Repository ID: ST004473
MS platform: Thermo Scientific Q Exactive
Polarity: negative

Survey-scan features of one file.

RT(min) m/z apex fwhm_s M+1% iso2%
10.11 141.070 1.8e5 9 - -
10.13 187.061 7.6e5 22 10 -
10.13 166.996 6.2e5 8 - -
10.13 150.040 4.7e5 17 16 -
10.13 102.028 2.9e5 9 - -
10.15 348.087 1.2e6 9 13 5
10.15 175.025 2.3e5 8 - -
10.15 207.051 1.8e5 7 - -
10.16 175.061 8.2e5 9 - -
10.16 253.087 6.4e5 8 - -
10.16 301.130 1.9e5 22 - -
10.16 292.011 1.9e5 9 - -
10.17 71.014 4.8e5 20 - -
10.20 180.143 2.5e5 6 - -
10.21 164.000 2.9e5 7 - -
10.21 207.990 2.1e5 7 - -
10.21 125.011 1.0e6 6 - -
10.21 249.022 8.9e5 5 5 -
10.21 162.049 7.5e5 8 15 -
10.21 79.957 4.6e5 6 - -
10.21 125.007 3.6e5 6 - -
10.22 271.004 1.0e6 6 4 10
10.22 206.011 5.7e5 7 - -
10.23 179.989 2.9e5 5 - -
10.23 125.004 1.7e5 6 - -
10.25 208.985 1.1e6 8 - -
10.25 124.052 5.1e5 5 - -
10.26 163.040 2.5e5 23 - -
10.26 130.135 2.1e5 8 - -
10.27 327.064 2.2e5 8 13 -
10.27 141.070 1.8e5 13 - -
10.28 241.012 1.8e5 8 - -
10.29 119.050 1.7e5 21 - -
10.32 180.142 2.4e5 5 - -
10.32 140.964 1.8e5 17 - -
10.34 262.070 8.0e5 25 14 -
10.34 202.049 4.7e5 27 10 -
10.35 179.989 2.9e5 10 - -
10.36 302.046 3.3e5 19 - -
10.36 265.044 2.3e5 22 - -
10.41 114.936 6.9e5 90 - -
10.41 235.954 2.3e5 45 - -
10.41 201.077 2.4e5 9 12 -
10.43 141.071 1.7e5 9 - -
10.44 129.019 4.2e5 47 - -
10.45 116.112 3.9e5 6 - -
10.46 85.029 3.2e5 34 - -
10.46 116.031 4.3e5 3 - -
10.47 116.033 4.0e5 3 - -
10.51 116.113 4.5e5 3 - -
10.51 179.990 1.9e5 2 - -
10.51 140.964 1.8e5 3 - -
10.51 99.045 8.5e5 11 7 -
10.51 126.905 4.8e5 43 - -
10.53 116.032 6.3e5 4 - -
10.53 106.041 4.0e5 2 - -
10.54 101.061 5.4e5 77 7 -
10.55 116.111 7.0e5 3 - -
10.55 161.110 1.8e5 5 - -
10.55 141.070 1.7e5 2 - -
10.55 114.936 6.5e5 1 - -
10.56 148.044 1.0e6 10 - -
10.57 106.041 3.9e5 2 - -
10.57 116.119 2.4e5 6 - -
10.57 140.963 1.8e5 5 - -
10.57 189.041 3.7e5 9 - -
10.57 111.009 3.3e5 10 - -
10.58 114.936 6.6e5 2 - -
10.58 116.023 2.8e5 4 - -
10.59 116.032 8.3e5 4 7 -
10.60 116.111 7.2e5 2 - -
10.60 116.024 2.8e5 2 - -
10.60 114.936 6.7e5 3 - -
10.60 116.120 3.1e5 2 - -
10.60 259.130 2.6e5 20 - -
10.61 172.958 2.8e5 58 - -
10.61 357.110 2.0e5 17 - -
10.62 179.038 9.1e5 41 - -
10.62 116.119 2.7e5 2 - -
10.63 176.984 2.0e5 58 - -
10.64 116.111 9.8e5 3 - -
10.64 126.905 5.3e5 8 - -
10.65 116.030 3.6e5 1 - -
10.66 119.017 1.2e6 41 - -
10.66 116.112 1.0e6 1 6 -
10.66 116.023 3.7e5 2 - -
10.67 114.936 7.3e5 3 - -
10.67 116.112 1.1e6 1 - -
10.67 116.033 8.2e5 3 6 5
10.68 76.970 2.5e5 70 - -
10.70 116.032 1.1e6 2 - -
10.71 181.010 3.9e5 38 - -
10.72 119.017 1.2e6 2 - -
10.72 106.041 3.7e5 1 - -
10.73 114.936 7.2e5 4 - -
10.74 119.017 1.3e6 3 - -
10.74 198.075 1.1e6 29 8 -
10.74 156.064 3.4e5 24 - -
10.74 117.069 3.0e5 27 - -
10.74 201.077 2.4e5 9 - -
10.74 124.984 2.1e5 39 - -
10.74 292.034 2.4e5 23 - -
10.75 200.054 1.7e5 19 - -
10.76 131.082 1.8e5 5 - -
10.77 134.895 5.8e5 25 - -
10.77 126.905 5.6e5 7 - -
10.78 118.076 3.5e5 27 - -
10.78 212.060 2.8e5 27 - -
10.78 87.045 1.2e6 12 5 -
10.78 118.041 2.9e5 3 - -
10.79 113.025 2.9e5 15 - -
10.79 116.119 2.3e5 3 - -
10.80 116.120 4.1e5 11 - -
10.80 132.038 7.8e5 10 - -
10.81 116.024 3.8e5 9 - -
10.81 116.121 2.7e5 4 - -
10.82 116.033 9.1e5 8 - -
10.84 173.009 8.6e5 10 - -
10.84 116.110 1.9e5 3 - -
10.85 119.017 1.1e6 28 - -
10.86 126.905 5.7e5 7 - -
10.86 273.053 2.4e5 8 - -
10.88 145.014 5.4e5 1 - -
10.89 116.112 8.3e5 8 - -
10.92 103.004 1.3e6 24 - -
10.92 189.060 1.7e5 7 - -
10.92 126.905 5.9e5 12 - -
10.92 253.087 1.9e5 9 - -
10.93 106.041 6.7e5 1 - -
10.93 116.972 1.9e5 3 - -
10.94 184.995 2.4e5 5 - -
10.94 189.077 2.2e5 15 - -
10.97 185.158 2.5e5 4 - -
10.97 116.972 1.9e5 2 - -
10.98 145.014 4.9e5 37 - -
10.98 247.946 1.8e5 7 - -
10.98 140.963 1.8e5 5 - -
10.99 173.046 4.5e5 12 - -
11.00 116.033 4.9e5 2 - -
11.01 247.951 1.7e5 8 - -
11.03 141.070 1.9e5 20 - -
11.05 89.043 5.3e5 6 - -
11.06 90.019 5.9e5 8 - -
11.08 134.895 6.7e5 16 - -
11.08 116.973 2.3e5 7 - -
11.09 116.113 3.7e5 2 - -
11.09 117.038 3.8e5 9 - -
11.09 244.979 2.0e5 7 - -
11.11 89.043 7.0e5 3 - -
11.11 302.156 1.3e6 27 6 -
11.12 91.031 3.7e5 6 - -
11.12 247.945 2.2e5 9 - -
11.13 185.171 1.7e5 7 - -
11.14 147.030 4.8e5 6 - -
11.14 248.199 2.3e5 9 - -
11.14 75.009 6.5e5 8 - -
11.15 106.041 3.7e5 2 - -
11.15 184.980 2.6e5 5 - -
11.16 117.038 5.1e5 4 - -
11.17 75.009 6.6e5 3 - -
11.17 145.030 2.6e5 22 - -
11.19 126.905 4.3e5 2 - -
11.20 147.030 5.5e5 6 - -
11.21 366.151 4.5e5 30 13 -
11.22 103.004 6.9e5 3 - -
11.22 128.072 3.3e5 25 - -
11.22 185.173 3.1e5 7 - -
11.22 205.051 3.0e5 34 - -
11.22 252.074 3.4e5 7 - -
11.23 184.994 8.9e5 14 - -
11.23 273.053 3.1e5 9 - -
11.23 244.971 2.6e5 7 - -
11.23 91.031 5.6e5 8 - -
11.23 126.905 4.4e5 4 - -
11.23 223.057 2.1e5 5 - -
11.23 459.137 2.1e5 8 - -
11.24 253.067 1.9e5 8 - -
11.24 437.155 6.4e5 8 - -
11.24 285.002 6.1e5 43 - -
11.24 250.076 5.1e5 43 - -
11.24 156.027 4.8e5 38 - -
11.24 184.999 4.2e5 3 - -
11.24 207.058 2.9e5 41 - -
11.24 148.044 2.5e5 2 - -
11.24 219.176 1.9e5 62 - -
11.25 245.223 3.5e5 11 - -
11.25 174.038 2.0e5 33 - -
11.25 106.041 3.6e5 1 - -
11.26 196.054 6.5e5 30 - -
11.26 202.072 1.9e5 11 - -
11.28 100.031 7.3e5 23 - -
11.28 431.181 3.8e5 23 - -
11.28 369.153 1.8e5 19 - -
11.29 239.078 6.0e5 28 12 -
11.29 131.044 4.0e5 31 - -
11.29 73.020 3.7e5 19 - -
11.29 370.157 1.5e6 26 - -
11.29 565.230 1.2e6 29 - -
11.29 267.079 9.3e5 36 - -
11.29 393.142 3.5e5 33 - -
11.29 365.139 2.8e5 21 - -
11.29 158.939 2.7e5 31 - -
11.29 148.044 1.9e5 5 - -
11.29 243.091 1.8e5 26 - -
11.30 222.047 5.3e5 32 - -
11.30 242.052 3.4e5 43 - -
11.30 203.056 2.6e5 39 - -
11.30 289.050 2.3e5 34 - -
11.30 103.022 1.8e5 29 - -
11.30 179.056 1.2e6 29 9 -
11.30 148.052 3.9e5 19 - -
11.30 389.121 3.1e5 27 - -
11.30 373.164 2.5e5 22 - -
11.30 116.973 2.5e5 13 - -
11.30 87.027 2.4e5 26 - -
11.30 191.020 2.0e5 41 - -
11.30 363.099 2.0e5 8 - -
11.31 91.031 6.5e5 2 - -
11.31 154.062 1.5e6 31 - -
11.31 75.000 5.1e5 27 - -
11.32 117.038 7.6e5 24 - -
11.32 147.030 5.9e5 7 - -
11.32 564.230 4.4e5 27 - -
11.32 165.041 4.1e5 36 - -
11.32 126.905 4.4e5 4 - -
11.32 248.193 2.1e5 10 - -
11.33 185.156 1.0e6 5 - -
11.33 91.031 6.3e5 2 - -
11.33 166.062 7.0e5 29 - -
11.33 211.073 2.5e5 24 - -
11.33 189.077 1.9e5 8 - -
11.33 247.082 1.9e5 10 - -
11.34 183.070 6.0e5 30 - -
11.35 184.998 7.4e5 4 - -
11.35 104.035 3.3e5 28 - -
11.35 92.063 2.2e5 22 - -
11.36 184.996 1.0e6 22 - -
11.36 75.009 7.4e5 9 - -
11.36 231.082 3.5e5 28 - -
11.36 92.007 2.5e5 4 - -
11.36 220.950 2.0e5 12 - -
11.36 140.964 1.9e5 4 - -
11.36 89.043 1.3e6 27 - -
11.36 90.019 1.2e6 31 - -
11.36 148.044 2.0e5 5 - -
11.37 91.031 6.3e5 4 - -
11.37 187.080 1.2e6 30 - -
11.37 215.033 2.7e5 28 - -
11.37 145.030 2.6e5 21 - -
11.37 117.929 2.5e5 44 - -
11.37 221.157 2.1e5 7 - -
11.38 244.978 4.3e5 12 - -
11.38 119.017 8.6e5 5 - -
11.38 122.045 4.3e5 29 - -
11.38 244.949 1.8e5 12 - -
11.39 117.059 2.3e5 5 - -
11.40 453.163 2.6e5 27 - -
11.41 103.004 6.4e5 11 - -
11.41 131.091 4.6e5 90 - -
11.41 381.150 3.4e5 29 - -
11.41 185.174 3.4e5 4 - -
11.41 373.126 3.4e5 29 - -
11.41 186.081 2.0e5 26 - -
11.41 378.141 9.6e5 32 - -
11.41 245.220 5.1e5 19 - -
11.41 377.147 4.8e5 30 - -
11.41 126.905 4.0e5 5 - -
11.41 244.971 2.2e5 3 - -
11.41 303.103 2.0e5 14 - -
11.42 249.069 2.1e5 32 - -
11.43 143.024 9.6e5 39 - -
11.43 248.197 2.6e5 18 - -
11.43 119.017 8.6e5 4 6 -
11.43 91.031 5.7e5 2 - -
11.43 126.905 3.8e5 2 - -
11.43 131.035 3.6e5 4 - -
11.44 75.009 7.1e5 3 - -
11.44 148.052 3.7e5 10 - -
11.44 184.998 6.2e5 3 - -
11.45 118.023 7.7e5 13 - -
11.45 184.979 3.3e5 2 - -
11.45 103.004 7.1e5 1 - -
11.45 99.009 4.7e5 14 - -
11.46 184.981 2.8e5 2 - -
11.47 245.223 3.5e5 7 - -
11.47 248.200 2.1e5 7 - -
11.47 106.041 3.7e5 2 - -
11.47 185.173 2.9e5 4 - -
11.48 100.031 5.5e5 9 - -
11.48 126.905 3.8e5 4 - -
11.48 91.031 5.1e5 8 - -
11.48 212.093 3.5e5 12 - -
11.48 116.973 2.2e5 8 - -
11.49 247.949 2.4e5 11 - -
11.50 245.217 3.2e5 3 - -
11.50 184.979 2.6e5 4 - -
11.51 160.025 1.8e5 6 - -
11.51 106.041 2.8e5 1 - -
11.52 185.175 1.9e5 5 - -
11.55 275.114 3.5e5 11 - -
11.55 141.070 2.1e5 8 - -
11.56 103.040 2.2e5 10 - -
11.56 184.995 4.4e5 4 - -
11.56 288.109 1.7e5 6 - -
11.57 106.041 5.1e5 2 - -
11.59 304.061 7.7e5 14 - -
11.59 126.905 4.1e5 1 - -
11.61 140.964 2.2e5 3 - -
11.63 247.082 1.9e5 22 - -
11.66 184.998 2.0e5 2 - -
11.66 140.965 1.9e5 2 - -
11.66 156.030 1.9e5 7 - -
11.67 114.936 1.2e6 56 - -
11.69 116.973 2.6e5 25 - -
11.71 114.936 1.2e6 3 - -
11.71 103.040 1.8e5 1 - -
11.72 126.905 4.7e5 14 - -
11.74 103.040 2.0e5 10 - -
11.75 114.936 1.3e6 6 - -
11.76 140.965 1.9e5 7 - -
11.79 136.892 1.3e6 2 - -
11.79 135.895 4.5e5 2 - -
11.79 98.967 4.3e5 3 - -
11.79 132.900 1.9e5 3 - -
11.83 104.007 3.1e5 14 - -
11.83 784.151 4.4e5 10 - -
11.84 232.083 2.1e5 8 - -
11.85 140.963 2.1e5 2 - -
11.86 106.041 2.7e5 2 - -
11.87 141.071 1.9e5 3 - -
11.89 138.020 9.5e5 12 7 -
11.89 94.030 7.3e5 11 6 -
11.89 189.041 3.6e5 21 - -
11.90 140.964 2.1e5 6 - -
11.92 126.905 4.2e5 8 - -
11.92 288.109 1.9e5 7 14 -
11.95 103.040 1.9e5 3 - -
11.97 143.991 1.7e5 69 - -
12.03 140.965 1.9e5 4 - -
12.04 126.905 4.0e5 9 - -
12.05 296.942 2.4e5 35 - -
12.06 254.991 1.9e5 7 - -
12.08 205.072 5.0e5 13 - -
12.08 103.040 1.9e5 17 - -
12.09 664.118 6.7e5 8 31 7
12.13 191.056 2.0e5 41 - -
12.16 126.905 4.0e5 3 - -
12.17 124.984 1.8e5 65 - -
12.19 126.905 3.8e5 4 - -
12.21 141.070 2.0e5 3 - -
12.23 126.905 3.9e5 1 - -
12.23 177.041 2.6e5 20 - -
12.24 140.964 2.1e5 2 - -
12.24 204.971 1.9e5 58 - -
12.26 126.905 3.4e5 1 - -
12.27 106.041 2.6e5 3 - -
12.27 176.984 1.7e5 70 - -
12.28 126.905 3.6e5 3 - -
12.32 140.963 2.1e5 8 - -
12.35 320.092 1.1e6 16 - -
12.36 126.905 3.4e5 2 - -
12.38 193.035 1.2e6 23 8 -
12.38 126.905 3.4e5 2 - -
12.41 296.952 3.4e5 50 - -
12.43 126.905 3.3e5 2 - -
12.50 172.958 2.7e5 73 - -
12.50 126.905 3.3e5 5 - -
12.53 141.071 1.7e5 6 - -
12.54 126.905 3.3e5 2 - -
12.54 100.986 2.6e5 76 - -
12.55 181.010 4.8e5 63 - -
12.56 140.964 2.0e5 8 - -
12.60 126.905 3.5e5 5 - -
12.60 103.957 2.5e5 37 - -
12.62 141.070 2.1e5 20 - -
12.63 147.946 7.6e5 36 - -
12.63 149.945 3.7e5 35 - -
12.65 146.908 1.9e5 30 - -
12.66 203.869 3.4e5 19 - -
12.66 217.836 2.4e5 30 - -
12.66 215.838 5.1e5 31 - -
12.66 123.947 1.8e5 3 - -
12.66 141.072 1.8e5 3 - -
12.67 205.867 3.4e5 18 - -
12.67 235.953 3.0e5 42 - -
12.69 123.857 2.3e5 3 - -
12.69 140.963 2.1e5 5 - -
12.69 132.965 2.0e5 4 - -
12.69 125.854 1.8e5 2 - -
12.70 106.041 2.0e5 2 - -
12.70 125.944 1.9e5 6 - -
12.72 212.835 1.2e6 13 2 -
12.72 136.892 1.2e6 1 - -
12.72 223.798 1.1e6 6 15 50
12.72 221.800 7.9e5 6 - -
12.72 136.863 7.8e5 2 - -
12.72 98.967 7.7e5 1 - -
12.72 135.895 4.2e5 2 - -
12.72 221.053 2.2e5 1 - -
12.72 125.856 1.8e5 2 - -
